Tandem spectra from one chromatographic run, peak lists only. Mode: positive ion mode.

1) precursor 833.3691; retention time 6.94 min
-----
- 133.084/11
- 136.075/20
- 159.078/14
- 185.093/10
- 197.124/11
- 229.152/13
- 260.123/100
- 261.124/16
- 355.262/10
- 373.276/16
- 383.190/9
- 411.185/62
- 412.189/12
- 423.187/13
-----

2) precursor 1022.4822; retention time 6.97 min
-----
- 229.150/18
- 245.116/59
- 284.121/25
- 383.192/19
- 397.207/19
- 468.283/24
- 496.277/48
- 497.285/18
- 583.319/30
- 595.347/30
- 827.431/26
- 924.505/58
- 925.499/23
- 1022.477/100
-----

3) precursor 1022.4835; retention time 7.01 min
-----
- 245.116/16
- 383.192/28
- 397.210/37
- 468.285/14
- 496.271/47
- 497.283/19
- 567.344/12
- 583.322/10
- 595.353/29
- 596.346/18
- 827.424/13
- 924.513/36
- 925.514/18
- 1022.486/100
-----

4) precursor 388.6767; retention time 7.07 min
-----
- 136.075/51
- 144.079/6
- 159.076/26
- 185.091/13
- 187.069/8
- 197.127/75
- 198.125/9
- 203.102/100
- 204.105/9
- 225.121/26
- 294.144/6
- 340.155/11
- 366.164/8
- 383.193/6
-----

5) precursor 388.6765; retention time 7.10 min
-----
- 136.075/58
- 159.076/18
- 185.093/9
- 187.073/5
- 188.073/7
- 197.127/74
- 198.132/12
- 203.102/100
- 204.104/11
- 225.122/23
- 294.142/7
- 340.148/9
- 366.166/6
- 383.191/6
-----

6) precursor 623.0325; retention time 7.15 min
-----
- 289.943/6
- 331.954/10
- 351.960/8
- 393.969/24
- 413.977/14
- 415.973/13
- 455.984/16
- 457.982/6
- 475.993/24
- 477.989/43
- 540.005/100
- 541.008/10
- 558.015/36
- 623.033/100
-----

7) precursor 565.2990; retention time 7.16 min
-----
- 186.124/6
- 193.097/75
- 194.099/10
- 198.122/6
- 213.084/7
- 221.091/40
- 226.118/44
- 229.152/7
- 230.113/100
- 231.118/14
- 339.204/15
- 446.205/17
- 468.244/18
- 559.285/8
-----

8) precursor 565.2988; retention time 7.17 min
-----
- 193.096/76
- 194.101/9
- 198.122/6
- 213.086/14
- 221.092/38
- 226.117/39
- 230.113/100
- 231.117/15
- 318.146/7
- 339.201/15
- 446.198/11
- 468.246/22
- 469.245/6
- 559.285/9
-----

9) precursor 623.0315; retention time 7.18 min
-----
- 133.086/8
- 177.114/8
- 289.945/8
- 331.953/10
- 393.970/20
- 413.974/14
- 415.977/16
- 455.989/17
- 475.991/20
- 477.988/33
- 540.006/100
- 541.005/12
- 558.014/22
- 623.031/99
-----

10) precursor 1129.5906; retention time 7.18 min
-----
- 221.091/21
- 226.115/17
- 230.113/29
- 446.203/43
- 447.208/17
- 468.245/25
- 559.290/52
- 688.331/100
- 689.334/40
- 798.334/20
- 801.413/69
- 802.426/34
- 900.479/31
- 901.487/26
-----

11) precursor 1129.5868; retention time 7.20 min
-----
- 221.096/26
- 226.117/24
- 230.114/42
- 446.201/74
- 468.243/22
- 559.288/63
- 688.327/96
- 689.333/49
- 798.326/41
- 799.339/19
- 801.415/100
- 802.427/34
- 900.490/42
- 901.489/25
-----

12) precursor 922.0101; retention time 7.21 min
-----
- 177.099/7
- 199.106/7
- 211.144/11
- 229.152/11
- 230.120/10
- 244.129/16
- 245.113/11
- 263.136/6
- 312.189/7
- 316.189/6
- 344.178/7
- 362.165/6
- 415.222/6
- 922.011/100
-----

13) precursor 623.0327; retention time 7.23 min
-----
- 284.124/8
- 289.941/11
- 331.952/10
- 393.972/22
- 413.978/15
- 415.972/13
- 455.986/20
- 457.985/9
- 475.994/23
- 477.988/38
- 540.006/100
- 541.007/8
- 558.015/30
- 623.032/99
-----

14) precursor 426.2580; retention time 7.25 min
-----
- 96.071/4
- 130.059/6
- 157.142/5
- 169.134/6
- 184.131/16
- 185.070/12
- 199.085/5
- 208.113/4
- 215.139/100
- 216.117/4
- 216.140/13
- 280.116/5
- 280.144/10
- 287.947/4
-----

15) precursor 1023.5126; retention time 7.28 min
-----
- 229.155/4
- 245.112/4
- 383.193/3
- 383.232/9
- 384.230/7
- 397.205/7
- 496.275/5
- 497.277/4
- 583.324/4
- 595.335/4
- 827.437/3
- 910.428/6
- 924.517/3
- 1023.517/100
-----

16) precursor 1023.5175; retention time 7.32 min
-----
- 183.154/6
- 229.153/12
- 230.112/6
- 244.127/5
- 245.115/9
- 344.178/6
- 383.232/9
- 397.206/6
- 496.277/9
- 583.324/5
- 584.318/5
- 827.426/9
- 910.427/6
- 1023.518/100
-----

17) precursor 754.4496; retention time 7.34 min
-----
- 147.074/7
- 169.132/8
- 174.127/15
- 188.143/9
- 227.097/6
- 229.153/9
- 244.127/100
- 245.130/10
- 287.210/34
- 315.206/63
- 316.211/9
- 412.258/12
- 440.245/16
- 511.326/8
-----

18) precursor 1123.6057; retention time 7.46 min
-----
- 295.165/49
- 314.190/15
- 344.181/82
- 345.183/17
- 392.217/68
- 472.237/46
- 511.294/33
- 539.285/100
- 540.286/38
- 583.325/54
- 584.327/22
- 652.371/81
- 653.374/40
- 780.435/30
-----

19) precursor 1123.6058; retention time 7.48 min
-----
- 295.165/33
- 344.180/66
- 345.183/14
- 392.216/48
- 393.222/14
- 472.241/28
- 511.290/24
- 539.285/100
- 540.287/34
- 583.324/50
- 584.325/15
- 652.370/68
- 653.369/25
- 780.433/29
-----

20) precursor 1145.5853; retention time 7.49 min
-----
- 245.114/2
- 344.181/3
- 392.209/4
- 454.218/2
- 472.233/5
- 539.284/7
- 540.284/3
- 541.293/4
- 583.317/4
- 652.375/5
- 653.372/3
- 780.423/3
- 781.445/2
- 1145.590/100
-----

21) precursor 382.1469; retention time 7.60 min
-----
- 96.077/6
- 123.114/16
- 138.054/6
- 152.052/7
- 154.098/6
- 213.036/100
- 214.031/10
- 219.150/7
- 224.082/6
- 229.096/10
- 234.122/7
- 321.303/6
- 335.145/21
- 336.224/8
-----

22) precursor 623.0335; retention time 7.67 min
-----
- 289.943/10
- 331.954/9
- 351.959/8
- 353.957/6
- 393.971/17
- 413.979/11
- 415.971/11
- 455.985/18
- 475.993/25
- 477.990/38
- 540.008/96
- 541.010/12
- 558.017/34
- 623.032/100
-----

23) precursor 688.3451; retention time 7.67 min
-----
- 116.071/12
- 147.081/7
- 183.148/71
- 211.143/64
- 212.146/12
- 229.153/41
- 268.072/44
- 326.207/29
- 335.150/100
- 336.152/14
- 363.144/59
- 364.146/19
- 365.147/7
- 460.196/12
-----

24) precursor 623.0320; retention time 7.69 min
-----
- 331.953/16
- 351.959/11
- 353.954/6
- 373.963/8
- 393.967/18
- 413.974/18
- 415.969/13
- 455.989/17
- 475.992/22
- 477.988/41
- 540.006/100
- 541.007/16
- 558.016/34
- 623.032/98
-----

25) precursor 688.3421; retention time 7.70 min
-----
- 116.071/10
- 183.149/86
- 184.153/17
- 211.143/69
- 212.148/9
- 229.158/25
- 268.071/32
- 269.072/12
- 326.206/22
- 335.149/100
- 336.153/22
- 363.148/68
- 364.141/11
- 460.200/14
-----

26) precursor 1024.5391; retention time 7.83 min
-----
- 245.113/69
- 295.165/82
- 314.183/28
- 342.181/21
- 355.162/25
- 373.168/29
- 392.215/88
- 455.267/23
- 511.291/55
- 539.282/100
- 540.291/39
- 583.322/54
- 652.372/51
- 653.380/23
-----

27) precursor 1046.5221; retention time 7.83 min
-----
- 197.132/4
- 215.143/5
- 227.108/4
- 245.113/4
- 341.186/4
- 344.172/8
- 373.171/4
- 393.217/6
- 394.221/4
- 417.164/4
- 528.268/4
- 530.269/4
- 531.240/5
- 1046.517/100
-----

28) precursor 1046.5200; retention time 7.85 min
-----
- 215.140/4
- 227.102/2
- 229.154/3
- 244.130/3
- 245.113/8
- 246.115/3
- 314.170/3
- 373.177/4
- 512.229/3
- 530.253/3
- 583.333/3
- 584.320/3
- 798.325/3
- 1046.523/100
-----

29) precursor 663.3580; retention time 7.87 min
-----
- 110.071/3
- 120.076/4
- 136.060/3
- 183.148/5
- 184.074/3
- 186.082/3
- 226.089/3
- 229.158/7
- 244.126/4
- 245.109/3
- 318.276/3
- 353.147/3
- 622.025/12
- 663.359/100
-----

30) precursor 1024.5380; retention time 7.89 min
-----
- 245.114/44
- 295.164/78
- 314.185/21
- 355.157/18
- 373.173/26
- 392.217/68
- 393.222/26
- 511.291/37
- 539.284/100
- 540.287/31
- 583.325/37
- 584.329/19
- 652.370/67
- 653.377/22
-----

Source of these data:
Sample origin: Staphylococcus aureus
Acquired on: maXis
Preparation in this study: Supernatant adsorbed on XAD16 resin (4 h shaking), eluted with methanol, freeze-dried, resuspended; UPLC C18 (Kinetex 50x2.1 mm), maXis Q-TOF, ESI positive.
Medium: BHI liquid medium
Method: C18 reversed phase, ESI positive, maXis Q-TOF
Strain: JE2
Treatment: monoculture
Material: culture supernatant XAD16 extract
Setting: anaerobic culture
Dataset: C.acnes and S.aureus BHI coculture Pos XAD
